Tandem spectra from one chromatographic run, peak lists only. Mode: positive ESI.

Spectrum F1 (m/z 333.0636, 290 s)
Major: 91.0532 93.0683 95.0853 104.9656 105.0709 107.0841 120.0796 124.9992 129.0700 131.0847 133.0999 145.1007 156.0913 159.0830 162.0922 171.1190 176.1068 177.1148 184.0745 191.1332 305.1964 333.0645

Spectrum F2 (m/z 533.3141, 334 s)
Major: 399.3266 400.3300
Minor: 109.1011 145.1019 159.1168 161.1332 173.1329 199.1479 201.1649 213.1648 215.1792 227.1802 241.1964 253.1966 255.2111 291.2311 363.3048 381.3159 382.3200 401.3313 417.3366 418.3403

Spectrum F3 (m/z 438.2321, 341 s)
Major: 132.0110 286.1118 392.2631 435.2731 436.2750 438.2313
Minor: 131.0171 146.0262 147.0801 153.0371 163.1124 182.1174 216.1062 222.0968 226.0910 240.1056 268.0996 284.1277 287.1143 380.1892 393.2637 420.2560

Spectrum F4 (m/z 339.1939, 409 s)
Major: 84.0796 95.0838 109.1009 121.0980 126.0172 131.0746 133.1027 134.0957 144.0903 145.1027 146.0956 147.1129 159.1155 160.1140 173.1332 175.1369 177.1528 187.1448 303.2341 339.1947

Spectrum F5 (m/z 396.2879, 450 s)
Major: 396.2870
Minor: 171.1139

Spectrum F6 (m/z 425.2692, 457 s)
Major: 365.1943 425.2672
Minor: 120.0805 137.0581 149.0585 166.0890 199.1499 207.0602 281.1373 309.1340 310.1396 366.1973 367.2028 369.1542 383.2082

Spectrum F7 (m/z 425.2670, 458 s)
Major: 365.1926 425.2678
Minor: 120.0811 126.0210 166.0862 169.0251 207.0619 281.1382 309.1275 366.1951

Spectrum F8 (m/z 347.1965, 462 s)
Major: 347.1950
Minor: 95.0847 97.1032 121.1007 133.1009 145.1003 179.1426 345.2600

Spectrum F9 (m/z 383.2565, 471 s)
Major: 121.0875 134.0963 174.1286 383.2560
Minor: 122.0952 129.0698 131.0872 133.1012 145.1018 148.0095 186.1295 187.1505 209.0754 352.2651 381.1925

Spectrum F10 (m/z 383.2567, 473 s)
Major: 383.2575
Minor: 91.0532 93.0694 117.0693 122.0963 131.0866 134.0968 143.0858 145.1023 146.0977 159.1185 160.1111 186.1278 305.2344 352.2601

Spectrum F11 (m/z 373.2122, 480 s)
Major: 373.2118
Minor: 145.0992 371.2942

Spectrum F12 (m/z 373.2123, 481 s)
Major: 373.2122
Minor: 133.0990 371.1653 371.3036

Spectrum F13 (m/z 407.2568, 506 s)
Major: 112.9995 120.0800 166.0872 169.0260 339.2850
Minor: 121.0837 131.0493 149.0596 167.0903 170.0300

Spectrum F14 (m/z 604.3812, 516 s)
Major: 602.3656 604.3835
Minor: 469.2286 548.3232

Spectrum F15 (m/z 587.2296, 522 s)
Major: 587.2300
Minor: 455.2239 456.2307 481.1994 482.2118 483.2189 484.2255 485.2324 486.2364 499.2108 500.2210 501.2213 511.2122 512.2167 513.2260 514.2320 527.2113 528.2124 529.2274 543.2404 544.2457 545.2538

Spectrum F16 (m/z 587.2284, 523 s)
Major: 587.2294
Minor: 184.0745 395.2563 455.2181 456.2293 481.2045 482.2102 483.2215 484.2275 485.2367 486.2352 500.2211 501.2307 503.3058 511.2134 512.2142 513.2225 527.2133 529.2155 543.2385 544.2466 545.2563

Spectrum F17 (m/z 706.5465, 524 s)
Major: 184.0744 264.2698 282.2794 300.2903 508.4753 526.4846 527.4865 544.4955
Minor: 185.0759 244.2283 252.2693 265.2529 283.2830 286.2335 301.2907 316.2493 318.3026 478.4620 490.4668 509.4730 528.4891 545.4969

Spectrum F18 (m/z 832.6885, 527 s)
Major: 184.0744 282.2810 300.2932 652.6273 653.6269 670.6350 671.6353
Minor: 264.2704 265.2558 283.2877 301.2916 318.3018 370.3690 616.6080 634.6168 635.6184 650.6185 654.6301 668.6171 672.6393 696.5110 776.5892

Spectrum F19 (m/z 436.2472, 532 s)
Major: 436.2478
Minor: 184.8841

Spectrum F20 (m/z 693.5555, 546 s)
Major: 184.0735 264.2696 265.2732
Minor: 125.0000 185.0771 244.2270 252.2699 253.2726 254.2753 266.2769 282.2807 283.2829 284.2850 479.4721 480.4724 490.4629 491.4666 492.4676 493.4777 509.4747 510.4789 672.5286

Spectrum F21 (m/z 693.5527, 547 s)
Major: 184.0737
Minor: 96.0881 125.0004 185.0764 252.2678 253.2723 254.2748 264.2686 265.2733 266.2762 282.2816 283.2849 284.2875 479.4751 480.4709 490.4554 491.4713 492.4684 510.4786 672.5314 691.4431 693.5508

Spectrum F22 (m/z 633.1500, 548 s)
Major: 633.1494
Minor: 145.0497 184.0742 223.0636 225.0590 264.2703 299.0590 301.0672 321.2404 322.2490 329.2373 349.2813 361.0188

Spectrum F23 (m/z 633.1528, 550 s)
Major: 633.1508
Minor: 158.9627 184.8908 264.2643 321.2401 322.2386 357.0652 631.4423

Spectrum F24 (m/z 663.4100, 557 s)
Major: 184.0739 663.4075
Minor: 185.0758 264.2722 495.2723 534.2670 607.3422 608.3513 661.3458 661.4735

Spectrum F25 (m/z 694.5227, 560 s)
Major: 184.0737 694.5222
Minor: 86.0951 185.0764 186.0779 244.2320 254.2869 266.2835 267.2866 284.2963 285.3047 510.4875 511.4907 512.4949 514.4606 529.5049 691.5308 692.4961

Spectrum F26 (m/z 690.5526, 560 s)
Major: 184.0737 264.2699 510.4890
Minor: 124.9997 184.8907 185.0757 244.2278 252.2698 265.2697 266.2849 267.2891 282.2803 284.2955 302.3070 490.4605 491.4669 492.4788 508.4740 511.4930 512.4988 528.5000 529.5021

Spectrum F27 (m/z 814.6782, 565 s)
Major: 184.0742 264.2700 265.2740 616.6055 617.6061 634.6110
Minor: 247.2417 252.2688 253.2723 282.2808 283.2834 370.3693 604.6007 605.6104 618.6151 619.6216 635.6163 636.6290 637.6318 654.6401 796.6653 797.6741

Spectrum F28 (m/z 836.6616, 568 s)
Major: 836.6583
Minor: 184.0737 252.2710 264.2681 265.2724 282.2802 283.2848 284.8160 290.2886 634.6084 635.6179 642.6193 643.6222 652.6182 653.6269 654.6351 660.6304 670.6296 671.6383 672.6422 822.6901 834.6273

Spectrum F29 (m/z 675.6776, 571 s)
Major: 184.0735 266.2842 284.2959 321.3163 338.3410 494.4921 495.4920 512.5042
Minor: 135.1188 149.1325 185.0775 228.2320 264.2691 267.2914 282.2802 285.2993 302.3054 303.3068 304.3089 339.3436 476.4871 496.4979

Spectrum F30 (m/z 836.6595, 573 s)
Major: 836.6577
Minor: 184.0728 252.2691 264.2695 282.2790 283.2842 284.8153 290.2856 302.8284 630.6205 642.6174 643.6223 644.6252 652.6223 653.6217 654.6230 660.6266 671.6392 672.6498 822.6869 833.6041 834.6472

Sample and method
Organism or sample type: Kyphosus hawaiiensis
Mass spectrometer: maXis
Preparation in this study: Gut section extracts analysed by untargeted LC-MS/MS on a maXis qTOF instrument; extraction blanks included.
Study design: Untargeted metabolomics of gut sections from Kyphosus fish fed monodiets of seaweeds (Sargassum, Gracilaria or a mixture) in captivity, compared with wild-caught fish. The design compares diets and gut sections.
Sample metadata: material: gut (foregut or midgut); setting: wild-caught; treatment: wild diet
Dataset: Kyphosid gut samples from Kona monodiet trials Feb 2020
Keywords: fish, seaweed, digestion, metabolomics
